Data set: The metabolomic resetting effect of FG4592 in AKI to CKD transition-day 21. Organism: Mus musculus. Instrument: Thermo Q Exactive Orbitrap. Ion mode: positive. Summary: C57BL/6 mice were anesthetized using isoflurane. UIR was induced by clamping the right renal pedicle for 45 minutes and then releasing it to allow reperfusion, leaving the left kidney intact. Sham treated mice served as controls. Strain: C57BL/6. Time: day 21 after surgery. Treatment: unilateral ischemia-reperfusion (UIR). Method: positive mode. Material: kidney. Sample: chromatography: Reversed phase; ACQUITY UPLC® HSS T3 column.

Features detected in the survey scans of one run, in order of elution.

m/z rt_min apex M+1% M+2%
93.1 1.26 2.9e5 - -
227.0 1.29 2.3e6 - -
309.2 1.29 2.2e6 15 -
84.1 1.29 2.0e6 11 -
163.1 1.29 1.9e6 - -
427.1 1.29 1.2e6 14 -
148.1 1.29 7.8e5 - -
159.0 1.29 7.0e5 - -
239.1 1.29 6.1e5 - -
342.9 1.31 2.7e6 - -
155.1 1.31 2.6e6 - -
107.0 1.31 1.8e6 - -
395.0 1.31 1.6e6 - -
313.0 1.31 1.2e6 - -
193.0 1.31 1.1e6 - -
115.1 1.31 8.6e5 - -
140.1 1.31 7.6e5 - -
358.9 1.31 5.0e5 - -
239.2 1.33 3.7e6 - -
207.1 1.33 3.5e6 - -
133.1 1.33 2.0e6 - -
178.1 1.33 1.3e6 - -
197.1 1.33 1.1e6 - -
479.0 1.33 7.9e5 - -
342.2 1.33 4.5e5 - -
413.3 1.33 3.9e5 - -
249.1 1.33 2.1e5 - -
190.9 1.35 3.7e6 - -
498.9 1.35 3.3e6 - -
244.9 1.35 3.0e6 - -
598.8 1.35 2.9e6 - -
666.8 1.35 2.3e6 - -
734.8 1.35 2.2e6 - -
124.9 1.35 2.0e6 - -
228.0 1.35 1.3e6 - -
235.1 1.35 9.8e5 - -
396.9 1.35 8.5e5 - -
185.1 1.35 6.7e5 - -
336.0 1.35 5.7e5 - -
255.1 1.35 5.6e5 - -
328.9 1.35 5.1e5 - -
205.1 1.35 5.0e5 - -
312.9 1.35 4.6e5 - -
157.1 1.35 4.4e5 - -
429.2 1.35 2.2e5 - -
243.0 1.35 2.2e5 - -
154.1 1.38 3.6e6 - -
212.1 1.38 3.4e6 - -
170.1 1.38 2.1e6 - -
216.0 1.38 1.3e6 - -
250.1 1.38 9.2e5 - -
188.2 1.38 9.2e5 - -
184.1 1.38 9.2e5 - -
221.1 1.38 9.1e5 - -
179.1 1.38 7.1e5 - -
153.1 1.38 6.7e5 - -
186.0 1.40 2.7e6 - -
136.0 1.40 2.7e6 - -
166.0 1.40 2.7e6 - -
177.1 1.40 2.3e6 - -
124.1 1.40 2.2e6 6 -
299.2 1.40 1.6e6 - -
120.1 1.40 1.6e6 - -
243.1 1.40 1.6e6 - -
221.2 1.40 1.5e6 - -
301.0 1.40 1.1e6 - -
288.0 1.40 9.5e5 - -
202.0 1.40 8.8e5 - -
323.2 1.40 5.4e5 - -
191.1 1.40 4.5e5 - -
304.1 1.40 3.9e5 - -
369.1 1.40 3.5e5 - -
171.0 1.42 2.7e6 - -
170.0 1.42 2.2e6 - -
201.1 1.42 2.1e6 23 -
262.1 1.42 2.0e6 - -
116.1 1.42 1.8e6 - -
222.0 1.42 1.7e6 - -
137.0 1.42 1.6e6 - -
185.0 1.42 1.6e6 - -
206.1 1.42 1.3e6 - -
170.1 1.42 1.3e6 - -
276.1 1.42 1.3e6 - -
84.0 1.42 1.3e6 - -
219.1 1.42 1.2e6 - -
285.1 1.42 1.1e6 - -
243.0 1.42 1.1e6 - -
289.0 1.42 1.0e6 33 -
533.1 1.42 9.6e5 - -
414.0 1.42 9.3e5 - -
105.1 1.42 8.0e5 - -
223.1 1.42 7.6e5 - -
392.0 1.42 7.5e5 - -
331.1 1.42 6.6e5 - -
146.1 1.42 5.6e5 - -
331.3 1.42 5.1e5 - -
222.1 1.42 5.0e5 - -
420.0 1.42 3.5e5 - -
789.0 1.42 3.0e5 - -
115.1 1.42 2.5e5 - -
174.1 1.44 3.6e6 - -
198.1 1.44 3.2e6 - -
231.1 1.44 3.0e6 - -
272.0 1.44 2.8e6 - -
238.1 1.44 2.6e6 - -
128.1 1.44 2.4e6 - -
201.1 1.44 2.3e6 22 -
523.0 1.44 1.9e6 - -
173.1 1.44 1.8e6 - -
169.1 1.44 1.5e6 - -
517.1 1.44 1.4e6 - -
481.0 1.44 1.4e6 - -
263.2 1.44 1.2e6 - -
124.0 1.44 9.6e5 14 -
276.1 1.44 9.1e5 - -
309.1 1.44 9.0e5 - -
539.0 1.44 6.1e5 - -
166.1 1.44 5.5e5 - -
228.1 1.44 5.1e5 - -
194.1 1.44 4.1e5 - -
767.1 1.44 3.7e5 - -
347.1 1.44 3.0e5 - -
149.1 1.46 3.5e6 - -
265.1 1.46 3.3e6 - -
128.0 1.46 2.9e6 - -
121.1 1.46 2.1e6 - -
245.1 1.46 1.5e6 - -
101.1 1.46 1.1e6 - -
114.1 1.46 6.9e5 - -
378.0 1.46 2.0e5 - -
273.1 1.48 2.4e6 - -
86.1 1.48 2.0e6 - -
288.1 1.48 1.8e6 - -
87.0 1.48 1.8e6 - -
270.1 1.48 1.7e6 - -
113.0 1.48 1.4e6 - -
150.1 1.48 1.4e6 - -
111.1 1.48 9.8e5 - -
199.2 1.48 8.9e5 - -
408.0 1.48 5.9e5 - -
261.0 1.48 4.6e5 - -
109.0 1.48 4.0e5 - -
209.1 1.48 3.1e5 - -
226.1 1.48 2.7e5 - -
92.7 1.48 2.5e5 - -
211.1 1.48 2.0e5 - -
170.0 1.50 3.7e6 15 10
168.1 1.50 2.4e6 7 -
140.0 1.50 1.5e6 - -
191.1 1.50 1.3e6 - -
302.1 1.50 1.1e6 - -
277.1 1.50 7.4e5 - -
249.1 1.50 6.8e5 - -
85.0 1.50 6.8e5 - -
117.0 1.50 6.3e5 - -
129.1 1.50 6.3e5 - -
112.0 1.50 4.0e5 - -
112.0 1.50 3.2e5 - -
125.1 1.50 3.1e5 - -
283.0 1.50 2.9e5 - -
163.1 1.52 3.5e6 - -
131.1 1.52 2.6e6 - -
144.1 1.52 2.4e6 - -
489.1 1.52 2.3e6 - -
205.1 1.52 1.9e6 - -
113.0 1.52 1.8e6 - -
255.1 1.52 1.5e6 - -
287.2 1.52 1.3e6 - -
168.1 1.52 8.7e5 18 -
186.0 1.52 7.4e5 - -
186.1 1.52 6.8e5 - -
266.1 1.52 5.6e5 - -
166.1 1.52 4.9e5 - -
140.1 1.52 4.8e5 - -
142.1 1.52 4.3e5 - -
280.2 1.54 3.3e6 - -
128.1 1.54 2.8e6 - -
160.1 1.54 2.3e6 - -
129.1 1.54 1.6e6 - -
310.1 1.54 1.6e6 14 -
326.1 1.54 1.6e6 - -
290.1 1.54 6.8e5 - -
348.1 1.54 5.1e5 - -
93.1 1.54 4.8e5 - -
167.1 1.54 4.3e5 - -
212.1 1.54 4.1e5 - -
111.0 1.54 4.0e5 - -
182.1 1.54 3.4e5 - -
97.0 1.54 3.4e5 - -
282.1 1.54 3.4e5 - -
137.0 1.56 3.0e6 - -
143.0 1.56 1.7e6 - -
142.0 1.56 1.5e6 - -
370.1 1.56 9.9e5 - -
293.1 1.56 6.9e5 - -
308.1 1.56 6.3e5 - -
169.1 1.56 3.0e5 - -
217.1 1.56 2.9e5 - -
223.1 1.56 2.6e5 - -
96.0 1.56 2.3e5 - -
327.1 1.59 3.5e6 - -
205.1 1.59 2.9e6 - -
114.1 1.59 2.2e6 - -
218.0 1.59 1.9e6 - -
205.1 1.59 1.7e6 - -
174.1 1.59 1.6e6 - -
252.1 1.59 1.4e6 - -
129.1 1.59 1.3e6 - -
116.1 1.59 1.3e6 - -
266.1 1.59 1.3e6 - -
136.1 1.59 8.1e5 - -
206.1 1.59 7.6e5 - -
188.1 1.59 4.8e5 - -
154.1 1.59 4.3e5 - -
125.1 1.59 3.6e5 - -
202.1 1.61 3.5e6 - -
263.1 1.61 3.1e6 26 -
114.1 1.61 2.2e6 - -
175.1 1.61 1.8e6 - -
158.1 1.61 1.7e6 - -
204.1 1.61 1.6e6 - -
159.1 1.61 1.6e6 - -
173.1 1.61 1.5e6 - -
154.1 1.61 1.4e6 - -
111.1 1.61 1.0e6 - -
274.1 1.61 7.3e5 16 -
292.1 1.61 5.9e5 - -
254.1 1.61 4.7e5 - -
157.1 1.61 4.6e5 - -
87.1 1.61 3.4e5 - -
319.1 1.61 3.3e5 - -
276.1 1.63 3.0e6 13 -
233.2 1.63 3.0e6 24 24
394.2 1.63 1.5e6 - -
433.1 1.63 1.0e6 - -
302.1 1.63 8.9e5 - -
156.0 1.63 7.2e5 - -
262.1 1.63 6.6e5 - -
201.1 1.63 6.3e5 - -
99.1 1.63 5.5e5 - -
275.2 1.63 5.2e5 - -
155.1 1.63 4.6e5 - -
92.7 1.63 4.4e5 - -
224.0 1.63 2.7e5 - -
280.2 1.65 3.6e6 - -
246.1 1.65 3.4e6 12 6
163.1 1.65 2.4e6 - -
120.1 1.65 2.2e6 - -
203.1 1.65 1.8e6 - -
186.1 1.65 1.3e6 - -
163.1 1.65 1.1e6 - -
161.1 1.65 1.0e6 - -
293.2 1.65 9.7e5 - -
114.1 1.65 9.5e5 - -
323.2 1.65 9.2e5 - -
301.1 1.65 8.2e5 - -
222.1 1.65 7.6e5 - -
98.1 1.65 7.3e5 - -
244.1 1.65 7.2e5 - -
324.1 1.65 6.1e5 - -
415.0 1.65 5.8e5 - -
219.2 1.65 5.4e5 - -
99.0 1.65 4.8e5 - -
151.1 1.65 4.7e5 - -
224.1 1.65 3.3e5 - -
317.1 1.65 2.8e5 - -
211.0 1.65 2.2e5 - -
146.1 1.67 3.0e6 - -
215.1 1.67 2.4e6 13 -
144.1 1.67 2.1e6 9 28
126.0 1.67 1.6e6 12 -
280.1 1.67 1.1e6 - -
214.1 1.67 9.7e5 - -
295.2 1.67 7.0e5 - -
309.2 1.67 6.4e5 - -
307.2 1.67 6.2e5 - -
303.2 1.67 5.9e5 - -
112.0 1.67 5.9e5 - -
158.1 1.67 4.5e5 - -
184.1 1.67 4.0e5 - -
360.2 1.67 3.6e5 - -
182.1 1.67 3.4e5 - -
305.2 1.67 2.8e5 - -
212.1 1.67 2.2e5 - -
139.1 1.70 2.4e6 12 25
137.1 1.70 2.4e6 - -
244.1 1.70 2.0e6 16 -
175.1 1.70 1.6e6 - -
171.1 1.70 1.6e6 - -
281.2 1.70 1.6e6 - -
218.1 1.70 1.3e6 - -
215.1 1.70 1.1e6 - -
129.1 1.70 7.1e5 - -
135.0 1.70 5.6e5 - -
306.1 1.70 4.4e5 - -
224.1 1.70 4.3e5 - -
317.2 1.70 4.1e5 - -
182.1 1.70 4.0e5 - -
325.1 1.70 4.0e5 - -
173.1 1.70 3.3e5 - -
96.0 1.70 3.1e5 - -
301.2 1.72 2.4e6 - -
298.2 1.72 2.2e6 - -
431.0 1.72 1.7e6 - -
88.0 1.72 1.4e6 - -
199.2 1.72 1.1e6 - -
261.2 1.72 1.0e6 - -
144.1 1.72 9.8e5 19 -
245.2 1.72 7.6e5 - -
223.1 1.72 5.7e5 - -
198.1 1.72 5.5e5 - -
88.0 1.72 4.5e5 - -
155.1 1.72 3.8e5 - -
247.2 1.72 3.8e5 - -
320.1 1.72 3.0e5 - -
169.1 1.72 2.9e5 - -
260.1 1.72 2.8e5 - -
194.1 1.72 2.1e5 - -
204.1 1.74 3.6e6 12 -
127.0 1.74 3.3e6 - -
128.1 1.74 2.9e6 - -
120.1 1.74 2.7e6 - -
116.1 1.74 1.8e6 - -
291.1 1.74 1.6e6 - -
457.2 1.74 1.5e6 - -
252.1 1.74 1.4e6 - -
190.1 1.74 1.3e6 - -
229.6 1.74 8.2e5 - -
160.1 1.74 7.7e5 - -
216.1 1.74 7.2e5 - -
193.0 1.74 6.9e5 - -
274.1 1.74 6.5e5 - -
157.1 1.74 5.8e5 - -
198.1 1.74 5.3e5 - -
268.1 1.74 4.9e5 - -
228.1 1.74 4.3e5 - -
88.1 1.74 4.2e5 - -
123.0 1.74 3.7e5 - -
319.2 1.74 2.2e5 - -
108.0 1.74 2.1e5 - -
185.1 1.74 2.0e5 - -
205.1 1.76 2.2e6 - -
371.1 1.76 2.0e6 - -
143.0 1.76 1.1e6 17 17
111.1 1.76 1.0e6 - -
292.1 1.76 8.8e5 - -
156.1 1.76 8.7e5 - -
359.2 1.76 7.9e5 - -
119.0 1.76 7.6e5 - -
379.2 1.76 7.0e5 - -
129.1 1.76 6.7e5 - -
131.0 1.76 4.9e5 - -
180.1 1.76 3.8e5 - -
125.1 1.76 3.0e5 - -
217.2 1.76 2.4e5 - -
269.0 1.79 3.7e6 - -
292.1 1.79 3.7e6 - -
237.2 1.79 2.2e6 18 10
123.1 1.79 1.4e6 - -
164.0 1.79 9.3e5 12 -
198.1 1.79 9.0e5 - -
278.1 1.79 5.9e5 - -
331.3 1.79 3.1e5 - -
212.1 1.79 3.0e5 - -
122.1 1.79 2.5e5 - -
211.1 1.79 2.1e5 - -
137.0 1.81 3.1e6 - -
249.1 1.81 1.9e6 - -
207.1 1.81 1.3e6 - -
114.1 1.81 1.2e6 - -
174.1 1.81 1.2e6 - -
141.1 1.81 1.2e6 - -
130.1 1.81 1.1e6 - -
300.1 1.81 1.1e6 - -
200.1 1.81 1.0e6 - -
143.1 1.81 9.8e5 19 -
164.1 1.81 8.5e5 13 -
202.1 1.81 8.1e5 - -
114.1 1.81 7.2e5 - -
320.1 1.81 5.9e5 - -
262.1 1.81 4.4e5 - -
200.0 1.81 4.2e5 - -
134.1 1.81 4.0e5 - -
111.1 1.81 3.7e5 - -
121.1 1.81 2.7e5 - -
241.0 1.81 2.6e5 - -
167.1 1.81 2.6e5 - -
95.1 1.81 2.4e5 - -
99.5 1.81 2.3e5 - -
222.1 1.81 2.0e5 - -
227.1 1.81 1.9e5 - -
271.0 1.84 3.3e6 13 -
229.2 1.84 3.3e6 12 -
171.1 1.84 1.9e6 - -
141.1 1.84 5.1e5 - -
230.1 1.84 4.7e5 - -
164.0 1.84 3.1e5 - -
168.1 1.84 2.6e5 - -
324.2 1.86 1.8e6 20 -
114.1 1.86 1.2e6 - -
